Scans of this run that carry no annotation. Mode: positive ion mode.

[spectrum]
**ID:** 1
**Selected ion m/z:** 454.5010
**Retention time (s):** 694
#Product m/z, Rel. Int.
115.0707, 8
137.0172, 7
151.0732, 8
174.9043, 7
184.8873, 7
191.1780, 8
195.1057, 10
196.1440, 9
198.2266, 7
201.1061, 8
226.2491, 39
227.2568, 9
231.2519, 14
234.0823, 6
240.2646, 6
247.2030, 7
254.2813, 47
255.2939, 16
258.2761, 35
269.2244, 7
283.3238, 8
296.3540, 9
319.2391, 7
347.1791, 7
350.3571, 8
386.2358, 7
409.1835, 8
414.3329, 8
420.7424, 9
429.3388, 6
436.4828, 21
436.5247, 7
437.4893, 12
452.2649, 7
452.4732, 14
454.4992, 100

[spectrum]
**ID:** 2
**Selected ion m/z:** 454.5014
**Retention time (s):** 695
#Product m/z, Rel. Int.
123.0796, 3
163.1534, 4
164.0724, 3
176.9797, 3
191.0270, 4
198.2219, 5
202.2184, 5
202.9424, 3
207.1118, 3
226.2534, 10
226.9507, 3
227.2555, 7
230.2489, 13
230.9174, 4
231.0596, 3
231.2555, 5
254.2847, 25
255.2935, 13
255.3163, 4
258.2794, 7
259.2831, 7
282.3182, 4
286.3072, 3
290.2870, 4
293.1255, 3
315.1809, 4
321.1218, 3
324.3596, 5
366.4117, 4
372.2755, 3
401.3392, 3
415.3958, 3
436.4883, 18
437.4874, 6
452.2905, 5
454.5005, 100

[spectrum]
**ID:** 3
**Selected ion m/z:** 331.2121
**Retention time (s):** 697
#Product m/z, Rel. Int.
121.1000, 11
131.9647, 5
150.1351, 8
153.0931, 8
167.0734, 5
177.1010, 10
184.1166, 11
185.1280, 9
187.8869, 10
189.9688, 5
227.1606, 9
240.2643, 9
241.2711, 10
259.1474, 7
264.0889, 6
268.2615, 9
271.1674, 7
272.8777, 3
273.1323, 7
273.1768, 9
275.1939, 5
275.8480, 4
275.9505, 5
276.1687, 8
290.2556, 5
291.1108, 11
327.3947, 4
329.1938, 6
331.2106, 100

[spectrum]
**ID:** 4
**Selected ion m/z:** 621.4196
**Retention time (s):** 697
#Product m/z, Rel. Int.
111.0792, 11
124.0993, 12
137.0940, 14
149.0567, 10
172.9826, 11
217.0784, 11
226.9505, 12
256.2654, 11
260.1288, 10
261.0991, 10
279.9756, 11
282.3165, 11
287.2996, 12
293.0974, 11
301.1008, 10
307.1890, 12
311.3015, 11
322.1936, 10
349.1693, 12
350.1936, 11
351.1768, 10
362.9372, 11
366.8946, 11
493.3211, 12
504.3497, 12
505.3022, 11
514.3666, 11
546.2497, 11
563.3087, 11
601.6112, 11
618.3282, 10
619.3893, 40
619.4456, 19
619.4935, 17
619.6608, 18
621.4209, 100

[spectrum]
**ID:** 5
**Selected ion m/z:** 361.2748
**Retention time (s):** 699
#Product m/z, Rel. Int.
90.9814, 63
102.9521, 55
158.9661, 100
173.0822, 37
180.9946, 36
195.0666, 45
203.1376, 41
212.1136, 49
215.0715, 42
217.1375, 52
225.1463, 39
226.9493, 49
235.0972, 45
235.1331, 38
246.0994, 42
261.1410, 39
262.1906, 32
271.1496, 43
272.2567, 39
275.1676, 39
289.1108, 47
291.7803, 43
300.1968, 45
301.1355, 44
302.1864, 35
303.1458, 33
305.1310, 54
306.1296, 33
307.1542, 42
314.2161, 35
319.1801, 54
342.2051, 36
345.1785, 53
359.1807, 44
359.2492, 37
359.3814, 38

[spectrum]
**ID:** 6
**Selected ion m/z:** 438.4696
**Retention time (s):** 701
#Product m/z, Rel. Int.
97.0690, 11
111.1177, 12
123.0196, 14
123.0461, 11
135.0000, 11
135.1156, 12
137.0543, 12
154.1563, 11
158.9625, 11
166.0203, 10
166.0972, 11
167.0657, 11
181.0802, 10
186.1911, 14
193.0828, 10
212.2004, 11
214.2178, 28
223.1675, 10
228.2237, 11
235.0849, 11
237.1115, 10
237.2106, 12
282.3250, 11
311.1505, 11
313.3275, 10
338.2034, 11
348.2711, 11
375.2449, 11
377.1867, 23
389.7951, 11
397.1502, 10
419.2041, 11
435.3680, 10
436.2466, 19
436.2771, 31
438.4638, 100

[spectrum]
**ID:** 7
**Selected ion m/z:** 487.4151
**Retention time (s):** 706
#Product m/z, Rel. Int.
111.0078, 39
123.0394, 43
128.8419, 55
143.0413, 51
155.1388, 41
163.1070, 39
173.0794, 40
181.1122, 40
187.0284, 40
200.1979, 53
211.0913, 41
221.1206, 44
226.9525, 63
249.1937, 42
276.1686, 44
289.1748, 42
299.1078, 45
303.1383, 44
304.1823, 43
349.1569, 44
351.2213, 41
353.1374, 48
353.3660, 43
385.2461, 41
401.2181, 39
402.2992, 42
403.3298, 39
429.3395, 51
431.3529, 45
449.2814, 42
470.3119, 42
485.1195, 42
485.2236, 54
485.2819, 44
485.3737, 100
485.7992, 45

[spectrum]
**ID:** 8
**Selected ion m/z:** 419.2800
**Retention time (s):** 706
#Product m/z, Rel. Int.
123.0439, 23
147.0805, 16
152.1514, 18
155.0621, 15
165.0933, 16
181.1258, 15
183.1026, 20
193.0802, 34
217.0503, 16
218.0916, 16
223.8967, 20
235.0941, 16
249.1815, 16
252.1181, 15
253.0987, 16
257.1584, 22
264.1569, 17
267.1121, 16
275.1599, 19
289.2122, 16
293.1403, 19
295.1830, 16
307.1437, 15
331.1834, 20
332.1765, 16
360.2270, 19
365.1964, 19
373.7813, 19
391.3253, 19
417.1912, 24
417.2561, 45
417.2961, 62
417.3271, 19
417.3362, 16
417.3527, 27
419.2746, 100

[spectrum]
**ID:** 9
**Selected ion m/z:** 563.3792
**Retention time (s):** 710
#Product m/z, Rel. Int.
121.0657, 8
143.8193, 9
157.1020, 7
158.9648, 28
180.8109, 7
197.0799, 7
200.9546, 7
226.9520, 100
227.9590, 8
229.1642, 7
235.1321, 12
237.1813, 7
251.0998, 7
282.3126, 18
284.3013, 16
293.2865, 7
323.1537, 9
360.1912, 8
361.2724, 7
447.3837, 8
454.5139, 8
454.9723, 8
480.3168, 9
495.2886, 8
499.4523, 7
526.3694, 7
539.6211, 8
560.4171, 9
560.5344, 7
561.2546, 9
561.3607, 23
561.3920, 14
561.4454, 27
561.4886, 10
561.7164, 8
563.3765, 92

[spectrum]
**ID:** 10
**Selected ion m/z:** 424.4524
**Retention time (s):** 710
#Product m/z, Rel. Int.
91.0176, 18
111.0085, 20
112.1122, 20
125.0819, 21
158.1540, 24
172.1717, 50
177.0225, 18
181.0815, 22
182.1972, 25
186.1872, 38
193.0880, 19
193.1958, 22
195.1344, 19
197.0911, 20
200.2027, 19
211.0551, 22
211.1014, 22
225.1385, 19
229.1882, 19
234.2143, 19
249.1387, 21
251.1316, 21
251.1628, 19
253.0685, 20
289.1766, 20
291.2314, 39
293.1212, 25
305.2508, 20
308.1194, 20
341.2283, 24
357.1305, 25
380.1790, 20
399.3054, 22
404.2123, 20
422.2943, 50
424.4485, 100

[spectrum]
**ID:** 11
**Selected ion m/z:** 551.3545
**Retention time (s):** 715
#Product m/z, Rel. Int.
141.8871, 16
223.0969, 14
226.2485, 14
226.9537, 15
228.2389, 16
237.2448, 15
254.2879, 15
257.2652, 18
265.2518, 16
295.1562, 14
307.1547, 19
363.2256, 14
380.2047, 14
398.1194, 15
399.2560, 15
421.2940, 15
464.5217, 23
465.5147, 24
481.2547, 14
482.2612, 16
492.5485, 52
493.5611, 34
497.5039, 14
512.3793, 15
531.6133, 17
534.5658, 17
541.3958, 18
548.2062, 14
548.2917, 23
548.3389, 22
548.4058, 16
548.5994, 28
549.3683, 33
549.5663, 25
551.3477, 100

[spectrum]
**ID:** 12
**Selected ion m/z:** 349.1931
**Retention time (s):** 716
#Product m/z, Rel. Int.
88.9349, 27
105.0774, 24
149.0545, 27
149.1517, 35
158.9101, 25
163.0795, 27
165.0603, 35
167.1200, 27
171.0096, 23
176.0804, 23
179.1493, 29
181.0805, 32
182.0460, 24
182.0943, 28
191.1946, 43
194.0896, 30
195.0641, 40
203.1038, 32
207.0957, 27
211.0947, 25
211.1989, 33
229.1030, 27
232.1467, 25
251.1170, 32
260.1389, 29
274.0169, 28
277.1425, 24
279.1208, 50
290.1138, 24
291.1147, 30
292.1718, 35
319.1966, 35
333.1645, 25
347.1949, 47
347.2550, 59
349.1940, 100

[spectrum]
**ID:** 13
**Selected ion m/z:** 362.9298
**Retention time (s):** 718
#Product m/z, Rel. Int.
90.9753, 12
90.9905, 12
123.0418, 12
127.0411, 12
153.1622, 16
158.9654, 93
159.9672, 15
179.0666, 12
179.1398, 23
195.0639, 13
195.1362, 12
197.1124, 13
211.1379, 12
221.1150, 14
221.1534, 13
226.9508, 53
233.1131, 12
237.1434, 14
249.1802, 12
251.1300, 14
275.1215, 12
293.1642, 13
294.1311, 13
301.1589, 15
302.1598, 14
303.1202, 21
303.1897, 18
304.1688, 18
305.1387, 18
306.1123, 16
345.1607, 12
349.2030, 12
360.2914, 13
361.1560, 30
361.2241, 100
361.2688, 87

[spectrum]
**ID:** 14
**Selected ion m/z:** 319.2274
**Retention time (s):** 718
#Product m/z, Rel. Int.
80.0735, 49
118.0640, 16
123.0462, 36
125.0946, 42
159.1161, 36
165.0908, 83
166.0923, 34
171.0771, 38
173.0927, 35
191.0596, 36
200.0940, 44
218.1800, 26
232.0919, 35
246.1807, 38
259.1220, 32
261.1440, 100
275.1677, 35
290.2966, 22
302.1796, 37
317.1266, 38
317.1620, 25
317.2010, 28
319.2243, 38

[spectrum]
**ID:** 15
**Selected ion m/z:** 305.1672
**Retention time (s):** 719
#Product m/z, Rel. Int.
126.9827, 75
131.1590, 64
161.0144, 19
173.0692, 68
192.9266, 19
207.0397, 75
210.1298, 100
261.1465, 75
287.2054, 77
303.1404, 57
303.1682, 55

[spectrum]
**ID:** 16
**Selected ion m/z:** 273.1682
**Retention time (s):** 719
#Product m/z, Rel. Int.
102.0914, 31
107.0840, 28
115.0790, 40
121.0999, 36
122.1161, 30
123.1122, 7
124.1169, 36
125.0855, 31
146.0899, 34
159.1004, 27
170.0916, 25
173.1029, 35
179.1435, 35
188.1187, 33
196.1158, 19
211.0942, 20
215.1358, 36
227.1664, 31
254.1603, 40
255.1989, 31
257.0687, 22
273.1657, 100

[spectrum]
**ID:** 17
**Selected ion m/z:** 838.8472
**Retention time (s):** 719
#Product m/z, Rel. Int.
175.1277, 18
182.8009, 16
217.1079, 18
226.9514, 49
242.9267, 18
244.1702, 17
249.1904, 22
271.0492, 18
293.1414, 21
294.9312, 17
314.0923, 17
335.1829, 17
341.0348, 16
359.1319, 17
361.1640, 19
361.1981, 19
362.2997, 17
362.9243, 21
379.2030, 16
430.9129, 100
431.9329, 19
498.8899, 89
522.5942, 24
523.6006, 42
524.6078, 21
565.1661, 17
566.8868, 76
566.9940, 21
576.9807, 17
634.8801, 35
635.8821, 24
702.8706, 44
773.4727, 17
809.5309, 23
836.5390, 17
836.7092, 16

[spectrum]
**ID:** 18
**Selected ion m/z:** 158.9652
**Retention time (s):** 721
#Product m/z, Rel. Int.
115.0513, 30
143.0698, 9
144.0762, 49
145.0765, 100
146.0875, 72

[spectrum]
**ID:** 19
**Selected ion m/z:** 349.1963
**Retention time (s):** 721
#Product m/z, Rel. Int.
120.0770, 46
122.1073, 67
123.0416, 61
124.8363, 23
125.1011, 100
137.0216, 41
139.0302, 46
148.1104, 52
156.0947, 39
167.0990, 39
170.0968, 31
179.1435, 51
191.0648, 51
193.1171, 48
197.0786, 48
203.1118, 50
208.1003, 44
215.0365, 53
223.0930, 44
236.0592, 34
244.1297, 40
253.1079, 32
283.1682, 61
289.2119, 36
291.1173, 47
291.1544, 54
291.8513, 26
293.1380, 41
293.1618, 53
306.1988, 12
329.2697, 38
330.1913, 47
332.2016, 54
347.1740, 49
347.2013, 46
347.2556, 89

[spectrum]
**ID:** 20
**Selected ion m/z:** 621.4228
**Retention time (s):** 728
#Product m/z, Rel. Int.
106.9485, 11
128.1497, 11
136.0199, 12
158.9633, 12
192.1096, 11
202.1097, 12
205.0403, 12
216.9202, 17
226.9515, 37
230.2585, 15
235.1009, 12
250.1506, 12
254.2818, 14
255.0855, 13
274.1820, 11
277.1727, 13
282.3141, 34
320.1614, 11
321.1700, 12
334.2884, 11
335.1769, 11
345.2835, 11
363.1767, 17
449.2830, 12
459.4053, 11
476.3932, 11
520.5767, 25
522.5784, 16
547.4847, 13
548.3420, 12
551.4294, 12
551.5065, 12
604.6436, 22
618.4526, 17
619.3984, 48
621.4194, 100

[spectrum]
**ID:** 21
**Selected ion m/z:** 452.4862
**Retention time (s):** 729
#Product m/z, Rel. Int.
109.9789, 3
132.9868, 2
137.1037, 3
189.0542, 3
193.0818, 3
193.1068, 3
197.1212, 3
200.2060, 3
224.0939, 3
225.0782, 3
226.2528, 4
228.2302, 13
235.0947, 3
241.1389, 3
251.1968, 3
254.2846, 6
256.2643, 5
258.2704, 6
259.0251, 3
274.1853, 3
281.1365, 3
301.1397, 3
303.1982, 3
310.3480, 3
328.3687, 3
341.2273, 3
355.7579, 4
385.2318, 3
388.1516, 3
413.2809, 3
428.1650, 3
436.4921, 5
450.2378, 3
450.2740, 3
450.3932, 3
452.4839, 100

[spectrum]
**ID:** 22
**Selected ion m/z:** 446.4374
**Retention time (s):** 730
#Product m/z, Rel. Int.
128.9530, 61
158.9669, 54
174.9388, 60
175.9511, 67
178.9900, 60
191.0655, 85
193.0818, 51
196.9648, 50
201.8721, 61
208.1011, 56
209.1562, 50
231.1451, 51
237.1530, 63
244.0653, 52
251.1575, 51
255.1141, 66
261.1481, 60
277.1296, 71
287.2565, 68
293.1345, 88
301.1570, 51
303.1809, 55
313.1594, 59
345.1951, 62
347.1760, 52
361.1276, 50
377.2194, 52
380.2516, 57
386.2208, 59
387.2815, 100
399.1809, 51
400.3668, 51
401.2579, 60
443.2411, 52
443.3584, 51
444.4613, 55

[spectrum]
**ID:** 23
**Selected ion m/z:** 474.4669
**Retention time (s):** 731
#Product m/z, Rel. Int.
132.9587, 37
153.0488, 37
153.0953, 41
158.9577, 39
172.0699, 39
175.7893, 38
191.0371, 49
193.0849, 50
195.0579, 44
209.0746, 41
231.0857, 43
232.0640, 43
234.1242, 50
261.1340, 49
263.1642, 46
266.1398, 43
270.9801, 41
274.1642, 57
294.1677, 39
304.1125, 42
308.9526, 42
343.2950, 44
357.2256, 46
361.9887, 43
364.2906, 42
376.2937, 38
387.3325, 86
415.2842, 44
417.2976, 80
432.2954, 39
457.3195, 41
459.3520, 53
471.2139, 38
472.3418, 77
472.4936, 87
474.4670, 100

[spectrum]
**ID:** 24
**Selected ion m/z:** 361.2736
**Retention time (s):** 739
#Product m/z, Rel. Int.
90.9807, 29
123.0435, 32
132.9814, 33
135.0782, 44
143.9731, 38
145.1026, 33
158.9635, 100
175.0404, 32
176.1402, 34
177.0448, 29
178.9833, 42
179.0978, 38
185.0543, 33
188.1019, 36
190.9783, 40
192.1112, 31
206.0892, 30
207.1334, 34
211.8375, 35
220.0351, 40
225.0768, 31
226.9520, 43
255.1634, 31
265.1403, 37
275.1732, 37
291.0793, 35
293.1319, 34
301.1482, 31
305.1542, 35
305.2103, 29
306.1528, 31
313.1962, 34
333.1737, 30
343.1987, 33
344.1469, 29
359.2126, 61

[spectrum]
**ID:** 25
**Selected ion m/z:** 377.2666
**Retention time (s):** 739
#Product m/z, Rel. Int.
93.9335, 36
106.0892, 31
107.9691, 29
114.0923, 37
120.0833, 34
123.0391, 32
165.0851, 43
165.1285, 33
173.0187, 38
175.0404, 36
179.0609, 39
179.1042, 35
193.0827, 33
212.1215, 34
215.0652, 31
217.1161, 30
219.1415, 31
233.1230, 37
240.0908, 31
251.1210, 34
261.1015, 30
275.1633, 29
277.1806, 36
279.1544, 36
282.2137, 33
282.2539, 34
290.2513, 31
291.1893, 61
299.1207, 39
319.1737, 31
329.2256, 41
359.1696, 34
367.9350, 32
375.1697, 41
375.2375, 100
375.2823, 34

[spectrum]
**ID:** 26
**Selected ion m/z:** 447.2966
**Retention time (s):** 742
#Product m/z, Rel. Int.
123.0566, 6
171.1414, 7
176.9413, 6
187.1530, 6
188.9790, 6
189.0091, 5
203.1140, 5
215.1129, 7
218.0584, 6
219.0912, 6
229.0444, 6
249.1104, 6
261.0241, 8
277.1387, 5
277.1785, 8
279.1591, 9
281.0712, 6
291.1367, 5
303.1996, 6
317.2542, 6
320.1663, 6
359.2930, 6
361.2272, 6
387.2520, 6
387.2828, 12
389.2223, 7
389.2986, 7
391.2410, 8
421.2139, 6
431.1863, 6
432.2530, 6
445.1716, 9
445.2707, 18
445.3279, 26
445.3575, 13
447.2915, 100

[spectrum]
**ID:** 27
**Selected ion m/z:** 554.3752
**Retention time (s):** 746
#Product m/z, Rel. Int.
123.0830, 47
216.9231, 32
218.9171, 25
226.9487, 43
253.0955, 25
254.2839, 27
256.2545, 24
277.1790, 28
278.1055, 24
282.3076, 63
283.1300, 23
295.1479, 24
298.1295, 30
309.2104, 29
311.1453, 25
352.9049, 24
379.3718, 24
457.5051, 25
464.5330, 22
483.5264, 23
488.3707, 23
489.3558, 43
492.5493, 100
521.5706, 26
534.5522, 49
551.2825, 35
551.3589, 94
551.5905, 65
552.3624, 66
552.6025, 92

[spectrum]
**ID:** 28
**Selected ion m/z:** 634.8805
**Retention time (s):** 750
#Product m/z, Rel. Int.
156.1125, 4
158.9647, 14
167.1767, 4
196.0756, 4
207.1488, 4
210.0983, 5
221.1241, 4
226.9518, 100
227.9599, 7
249.1001, 5
251.1292, 4
277.0962, 5
294.9368, 10
305.0654, 5
317.2050, 6
319.1906, 4
325.1807, 4
329.1262, 4
349.2704, 5
362.9283, 7
364.0948, 5
369.1176, 4
373.2628, 5
375.2636, 5
421.1944, 4
422.3323, 4
475.3768, 5
495.2691, 4
508.5432, 5
530.4255, 5
533.0553, 5
569.5056, 5
631.4506, 6
631.5027, 6
632.5540, 7
633.3776, 8

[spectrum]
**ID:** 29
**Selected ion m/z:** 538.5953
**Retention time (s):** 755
#Product m/z, Rel. Int.
103.1258, 9
123.1146, 14
140.0837, 8
180.0666, 8
193.0841, 13
204.7606, 9
226.9549, 8
229.1478, 9
244.0554, 8
251.0952, 8
256.2631, 75
257.2640, 25
268.2909, 9
270.3111, 21
282.3158, 18
283.3182, 12
284.2943, 60
285.2970, 20
335.2521, 12
338.3866, 8
355.2578, 10
361.2545, 8
409.2274, 14
411.2390, 8
437.3472, 9
456.2059, 10
469.3632, 12
492.7202, 9
495.2614, 11
520.5733, 11
535.3525, 14
535.8381, 10
536.3575, 8
536.5739, 29
536.6145, 28
538.5929, 100

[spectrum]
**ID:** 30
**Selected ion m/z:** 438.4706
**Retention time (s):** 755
#Product m/z, Rel. Int.
90.9734, 14
123.0395, 10
130.1647, 11
138.1283, 11
153.1251, 10
156.1122, 12
186.1861, 11
207.1427, 11
209.1491, 10
211.0973, 11
225.0656, 11
235.1307, 11
249.1091, 13
251.1221, 11
265.1412, 10
281.1825, 11
293.1621, 10
297.1766, 11
313.1812, 14
320.2674, 11
348.2662, 12
371.1647, 11
375.2586, 10
390.7311, 14
402.3275, 12
405.2271, 13
406.2173, 13
407.3734, 11
419.2246, 11
435.2672, 16
436.2401, 17
436.2639, 11
436.3136, 24
436.3708, 12
436.4361, 11
438.4674, 100

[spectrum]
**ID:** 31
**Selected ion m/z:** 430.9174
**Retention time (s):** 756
#Product m/z, Rel. Int.
90.9744, 12
105.9914, 13
121.0892, 15
123.0446, 14
149.0667, 12
158.9647, 100
176.0909, 12
191.1037, 21
193.0858, 12
204.1148, 16
205.0840, 12
226.9503, 47
227.0307, 13
227.9536, 12
234.1189, 11
265.1092, 14
275.1613, 15
276.2056, 15
277.1789, 12
287.1078, 12
289.1382, 12
317.0772, 13
317.1800, 13
319.1254, 12
319.1503, 11
332.2350, 11
345.2719, 12
347.3053, 14
373.1472, 12
375.2123, 17
387.1831, 13
415.2946, 11
429.1844, 20
429.2831, 18
429.3219, 11
429.3884, 16

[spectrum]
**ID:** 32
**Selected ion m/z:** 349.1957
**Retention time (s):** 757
#Product m/z, Rel. Int.
97.0612, 41
121.0649, 29
123.0399, 61
130.0602, 37
141.0961, 36
155.0745, 31
165.0523, 25
193.0619, 49
200.1023, 35
205.0910, 41
235.0958, 26
236.1328, 29
237.1162, 33
251.1204, 52
260.1544, 32
261.1699, 32
263.1226, 41
281.1090, 29
289.1411, 41
289.2169, 34
290.1166, 25
291.1176, 29
291.1589, 41
291.1923, 35
291.2330, 46
291.2704, 39
293.1375, 37
293.1719, 40
305.1621, 29
344.0742, 18
345.3380, 33
347.1511, 40
347.1822, 100
347.1980, 28
347.2063, 90
347.2587, 54

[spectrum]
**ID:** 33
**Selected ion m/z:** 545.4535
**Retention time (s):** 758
#Product m/z, Rel. Int.
69.0064, 35
141.0890, 40
153.0635, 35
165.0921, 36
179.1064, 36
195.1082, 33
213.0973, 34
235.1307, 49
243.9341, 36
273.1868, 35
277.1884, 36
289.2208, 49
307.1611, 34
319.2209, 50
324.0862, 34
333.2765, 47
335.2124, 46
349.1953, 43
375.2565, 58
375.3143, 57
389.2374, 38
405.2470, 35
419.2449, 35
431.2705, 49
446.3292, 46
459.3656, 44
460.3558, 36
475.3107, 34
477.3437, 34
481.2511, 49
524.3362, 41
542.4913, 56
543.2621, 42
543.3465, 47
543.4317, 100

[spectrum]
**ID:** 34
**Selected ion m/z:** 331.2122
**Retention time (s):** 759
#Product m/z, Rel. Int.
101.0645, 20
111.0772, 19
121.1001, 16
123.0771, 5
130.8765, 18
137.0987, 18
141.0820, 2
157.1036, 10
167.1044, 13
175.1517, 14
189.0182, 9
191.1999, 9
193.0842, 19
198.9947, 13
200.1080, 8
203.1688, 14
204.1146, 13
205.1254, 13
212.0180, 16
218.2064, 17
223.8938, 19
227.1937, 13
240.2645, 13
243.1142, 17
261.1122, 16
268.2780, 11
273.1146, 16
282.8773, 9
283.2557, 15
286.1909, 21
289.2699, 7
303.2010, 19
305.2771, 17
329.1966, 14
331.2092, 100

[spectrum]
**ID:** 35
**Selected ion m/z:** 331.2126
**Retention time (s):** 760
#Product m/z, Rel. Int.
91.0533, 6
109.0914, 8
120.0795, 6
121.0630, 5
121.9646, 7
123.0375, 7
124.0861, 6
135.0904, 6
150.0403, 8
159.1008, 6
163.0769, 6
170.0946, 8
179.0986, 7
180.0134, 5
187.0288, 7
197.0679, 5
201.1485, 10
203.1038, 6
205.0457, 5
207.1373, 9
216.0747, 7
220.0598, 5
231.0774, 7
231.1046, 6
240.2678, 5
250.1156, 6
265.1092, 5
269.2669, 6
272.8978, 4
273.1510, 5
296.3301, 4
312.3213, 5
314.1812, 7
329.0214, 4
329.1894, 8
331.2111, 100

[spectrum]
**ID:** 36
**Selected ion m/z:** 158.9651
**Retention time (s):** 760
#Product m/z, Rel. Int.
109.0747, 4
128.0504, 32
131.0611, 21
144.0861, 37
145.0817, 24
146.0845, 100

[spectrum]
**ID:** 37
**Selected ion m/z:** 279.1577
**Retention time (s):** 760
#Product m/z, Rel. Int.
100.0060, 5
132.0564, 34
153.0515, 33
161.1055, 32
162.1302, 50
165.0910, 41
169.9718, 100
171.9670, 51
186.0909, 7
187.0016, 29
211.0976, 60
221.0885, 36
222.1196, 36
230.0981, 35
262.1265, 28
262.1587, 36
277.1789, 13

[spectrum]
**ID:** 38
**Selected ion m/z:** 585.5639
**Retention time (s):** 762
#Product m/z, Rel. Int.
118.1225, 15
123.1147, 17
150.9950, 16
163.1125, 15
217.1230, 16
226.1481, 15
226.9529, 29
235.0883, 19
277.1717, 17
317.2154, 18
333.1208, 16
353.2242, 17
359.1894, 19
362.9248, 24
394.2962, 24
420.1344, 16
431.3745, 16
446.8809, 15
483.7931, 17
487.4203, 17
515.7677, 16
549.9923, 15
550.3751, 19
554.3768, 16
554.9090, 15
582.3622, 31
583.3375, 20
583.3892, 37
583.5323, 50
583.6562, 18
585.5594, 100

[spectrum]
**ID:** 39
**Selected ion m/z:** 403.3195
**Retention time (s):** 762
#Product m/z, Rel. Int.
103.8934, 42
113.0514, 38
122.0306, 46
123.0375, 50
131.0132, 63
132.1044, 48
135.0018, 45
165.0449, 40
184.9821, 41
193.0835, 75
193.1258, 47
211.0600, 40
215.1188, 54
244.0992, 41
251.1248, 77
263.1715, 46
275.0230, 41
287.1415, 100
289.0942, 42
306.2483, 39
313.2031, 85
314.1706, 42
317.1268, 39
317.1693, 42
317.2615, 44
323.1809, 46
335.1801, 43
343.2519, 43
344.1966, 42
345.1905, 47
345.2411, 74
367.1812, 40
376.0981, 51
390.2753, 55
401.2119, 74
401.2940, 55

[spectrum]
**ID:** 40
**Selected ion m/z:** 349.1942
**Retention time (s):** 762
#Product m/z, Rel. Int.
113.0557, 29
121.0564, 26
123.0446, 25
139.0751, 32
142.9392, 33
145.0241, 27
175.0334, 25
178.9895, 34
191.0625, 32
192.1673, 24
193.0927, 29
197.2104, 19
205.0799, 38
205.1198, 26
208.8825, 24
214.8765, 36
217.1172, 28
219.1396, 26
223.0965, 44
232.1042, 32
235.1304, 32
235.1738, 32
247.1342, 28
247.2406, 16
249.1408, 26
250.0716, 27
261.1445, 40
277.1888, 19
289.1788, 39
291.1180, 30
291.1520, 23
293.1387, 21
302.1902, 24
330.1632, 29
347.1993, 100
349.1941, 77

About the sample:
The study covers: Acropora, Porites
MS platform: maXis
Extract: 70% methanol
Material: coral or algae tissue disc
Transect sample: B
Method: maXis qTOF positive mode
Setting: Malden island
Project: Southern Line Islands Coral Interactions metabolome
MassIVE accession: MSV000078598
